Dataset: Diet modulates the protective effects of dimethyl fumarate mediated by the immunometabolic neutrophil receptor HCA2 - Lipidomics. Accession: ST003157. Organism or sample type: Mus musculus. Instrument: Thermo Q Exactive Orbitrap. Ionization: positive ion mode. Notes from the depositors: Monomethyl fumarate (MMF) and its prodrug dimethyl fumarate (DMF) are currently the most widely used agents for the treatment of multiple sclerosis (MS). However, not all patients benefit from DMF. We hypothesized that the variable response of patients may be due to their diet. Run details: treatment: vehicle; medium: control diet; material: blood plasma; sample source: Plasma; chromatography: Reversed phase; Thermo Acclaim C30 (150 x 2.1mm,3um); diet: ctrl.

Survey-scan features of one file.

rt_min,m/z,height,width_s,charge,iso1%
14.26,799.184,1.8e5,8,1,75
14.26,833.176,1.5e5,8,-,-
14.26,898.664,1.5e5,32,-,-
14.26,685.437,1.5e5,94,-,-
14.29,866.663,3.8e6,18,1,57
14.29,818.644,1.3e6,15,1,53
14.29,840.611,7.7e5,15,1,53
14.29,938.623,3.9e5,23,1,56
14.29,1020.550,2.3e5,13,-,-
14.29,833.324,1.9e5,8,-,-
14.29,834.323,1.7e5,8,-,-
14.29,956.634,1.6e5,20,-,-
14.33,828.692,1.1e6,12,1,53
14.33,666.639,1.1e6,12,1,51
14.33,874.265,6.3e5,9,1,87
14.33,873.266,4.3e5,9,-,-
14.33,667.602,3.5e5,17,1,47
14.33,1181.823,3.4e5,12,1,68
14.33,778.656,3.4e5,15,1,55
14.33,1203.807,2.8e5,9,1,78
14.33,804.669,2.3e5,14,-,-
14.33,796.668,2.3e5,9,1,54
14.33,1006.611,1.7e5,18,-,-
14.37,641.586,3.1e6,21,1,45
14.37,900.683,1.4e6,20,1,59
14.37,338.341,2.1e5,43,-,-
14.37,648.628,2.0e5,9,-,-
14.42,569.432,9.2e6,14,1,39
14.42,531.477,8.7e6,14,1,37
14.42,1078.973,7.8e6,14,1,79
14.42,822.635,5.4e6,16,1,54
14.42,1083.928,5.4e6,11,1,79
14.42,535.471,1.1e6,14,1,30
14.42,832.620,9.3e5,16,1,52
14.42,492.441,7.5e5,14,-,-
14.42,479.409,7.0e5,14,-,-
14.42,576.535,6.5e5,19,-,-
14.42,549.471,6.4e5,14,-,-
14.42,704.558,6.4e5,14,1,42
14.42,744.590,5.9e5,14,1,46
14.42,685.550,5.9e5,54,1,33
14.42,1099.902,5.5e5,14,1,76
14.42,844.618,4.9e5,31,1,55
14.42,894.556,4.4e5,14,1,50
14.42,401.340,3.4e5,11,-,-
14.42,962.543,3.3e5,14,-,-
14.42,793.648,3.0e5,24,-,-
14.42,712.489,2.0e5,88,1,38
14.42,734.470,2.0e5,27,-,-
14.42,1030.530,1.9e5,11,-,-
14.42,726.541,1.8e5,11,-,-
14.42,913.609,1.7e5,11,-,-
14.42,786.658,1.5e5,12,-,-
14.42,922.665,1.5e5,24,-,-
14.46,591.494,3.4e6,11,1,33
14.46,756.589,6.0e5,14,1,51
14.46,1121.964,5.9e5,11,1,92
14.46,475.450,4.0e5,11,-,-
14.46,607.390,2.0e5,21,-,-
14.46,603.571,2.0e5,11,-,-
14.46,589.530,1.8e5,17,-,-
14.46,771.653,1.6e5,12,-,-
14.52,748.621,7.0e6,27,1,48
14.52,986.720,3.9e6,13,1,58
14.52,821.649,3.3e6,22,-,-
14.52,730.574,1.8e6,16,1,43
14.52,640.623,1.2e6,13,1,42
14.52,889.638,8.8e5,19,1,51
14.52,752.556,3.8e5,16,1,37
14.52,752.639,3.7e5,14,1,54
14.52,957.626,3.7e5,16,-,-
14.52,690.507,2.6e5,85,1,50
14.52,1025.613,2.6e5,21,1,42
14.52,622.611,2.4e5,10,-,-
14.52,1030.683,1.9e5,10,-,-
14.52,589.555,1.7e5,10,-,-
14.56,577.518,9.1e6,13,1,41
14.56,612.556,5.5e6,13,1,40
14.56,1147.981,2.2e6,10,1,78
14.56,662.571,1.1e6,17,-,-
14.56,313.273,6.2e5,13,1,24
14.56,685.498,5.2e5,13,-,-
14.56,627.533,4.0e5,13,-,-
14.56,1008.703,3.1e5,10,1,56
14.56,595.528,1.9e5,10,-,-
14.56,1093.599,1.5e5,16,-,-
14.61,667.526,4.2e6,10,1,41
14.61,828.587,3.8e6,14,1,46
14.61,665.586,2.6e6,14,1,44
14.61,850.570,2.1e6,10,1,61
14.61,1212.034,2.0e6,10,1,86
14.61,617.584,1.3e6,17,1,45
14.61,633.485,9.2e5,10,1,38
14.61,918.556,8.4e5,10,1,55
14.61,986.545,6.6e5,10,1,63
14.61,816.609,5.9e5,14,1,52
14.61,972.734,5.2e5,10,1,62
14.61,994.716,3.8e5,10,1,70
14.61,564.499,2.8e5,10,-,-
14.61,860.574,2.7e5,10,-,-
14.61,834.639,2.6e5,16,-,-
14.61,774.540,2.5e5,19,1,59
14.61,1190.506,1.8e5,10,-,-
14.61,933.714,1.7e5,13,-,-
14.61,935.546,1.7e5,10,-,-
14.64,1264.065,5.6e6,11,-,-
14.64,1238.049,5.6e6,7,1,81
14.64,659.500,2.4e6,11,-,-
14.64,339.289,2.2e6,14,1,21
14.64,1173.997,1.1e6,10,1,88
14.64,838.592,5.9e5,17,1,49
14.64,621.544,5.2e5,11,-,-
14.64,719.557,4.7e5,10,-,-
14.64,1054.532,4.4e5,10,1,64
14.64,683.500,1.8e5,10,-,-
14.69,796.618,2.4e6,20,1,52
14.69,872.649,1.8e6,17,1,61
14.69,770.603,8.3e5,35,1,42
14.69,864.605,3.2e5,27,-,-
14.74,1456.201,8.1e6,9,1,94
14.74,846.632,7.4e6,22,1,59
14.74,798.636,4.0e6,16,1,32
14.74,828.642,2.4e6,16,1,59
14.74,972.644,1.9e6,25,-,-
14.74,1039.627,1.8e6,25,-,-
14.74,802.572,1.7e6,12,1,50
14.74,920.642,1.3e6,22,-,-
14.74,1638.230,1.3e6,9,-,-
14.74,916.677,8.0e5,16,-,-
14.74,985.655,7.1e5,19,-,-
14.74,820.617,6.8e5,16,-,-
14.74,914.616,5.6e5,22,-,-
14.74,961.610,3.5e5,28,-,-
14.74,1041.634,3.4e5,25,-,-
14.79,813.604,6.2e6,17,1,55
14.79,1648.843,5.6e6,10,1,75
14.79,1716.328,4.6e6,13,1,114
14.79,1275.996,4.5e6,13,2,160
14.79,851.636,3.4e6,19,1,58
14.79,1659.307,2.6e6,10,1,105
14.79,1593.264,2.6e6,13,1,108
14.79,1682.837,2.6e6,10,2,106
14.79,1637.328,2.2e6,13,1,152
14.79,1309.990,1.8e6,13,-,-
14.79,776.590,1.5e6,22,1,49
14.79,1615.246,1.4e6,13,1,108
14.79,917.670,1.3e6,22,-,-
14.79,1619.280,1.3e6,13,1,69
14.79,1644.284,1.3e6,10,-,-
14.79,1272.486,1.1e6,13,-,-
14.79,1311.496,1.1e6,13,-,-
14.79,1284.993,7.9e5,13,-,-
14.79,1272.988,6.6e5,13,-,-
14.79,1247.485,6.1e5,13,2,220
14.79,1609.292,6.0e5,28,-,-
14.79,780.553,4.6e5,45,1,75
14.79,1352.980,3.5e5,16,-,-
14.79,860.650,2.4e5,25,-,-
14.84,876.682,9.0e6,19,1,66
14.84,836.165,2.7e6,19,1,18
14.84,962.718,2.0e6,13,1,65
14.84,1579.126,1.9e6,11,-,-
14.84,1589.113,1.8e6,11,-,-
14.84,795.673,1.7e6,17,1,48
14.84,1577.619,1.7e6,11,-,-
14.84,744.625,1.4e6,22,1,51
14.84,1654.323,9.4e5,13,-,-
14.84,868.676,8.1e5,16,-,-
14.84,872.730,7.8e5,16,1,83
14.84,1271.488,6.8e5,13,-,-
14.84,913.607,5.9e5,17,-,-
14.84,1248.993,5.8e5,13,-,-
14.84,1730.335,3.0e5,13,-,-
14.91,1506.898,8.0e6,16,1,90
14.91,732.589,2.8e6,16,1,49
14.91,971.640,2.6e6,28,-,-
14.91,1182.775,1.4e6,13,-,-
14.91,835.599,1.3e6,19,-,-
14.91,898.666,1.2e6,25,1,55
14.91,893.622,1.1e6,22,-,-
14.91,591.570,1.1e6,16,-,-
14.91,835.747,1.0e6,22,-,-
14.91,1171.784,5.8e5,13,-,-
14.91,754.570,5.4e5,22,-,-
14.91,973.648,5.2e5,22,-,-
14.91,776.438,4.7e5,13,-,-
14.91,1467.913,4.0e5,16,-,-
14.91,770.642,2.9e5,31,-,-
14.96,669.541,1.6e6,12,1,47
14.96,1482.218,1.4e6,19,1,86
14.96,890.662,1.2e6,14,1,63
14.96,1625.292,1.1e6,22,1,71
14.96,1040.631,7.2e5,22,-,-
14.96,629.549,6.9e5,12,-,-
14.96,1107.616,6.8e5,28,1,65
14.96,921.646,4.8e5,25,-,-
14.96,902.699,4.3e5,31,-,-
15.01,812.613,7.8e6,17,-,-
15.01,838.628,4.5e6,25,1,50
15.01,1622.327,4.2e6,11,1,106
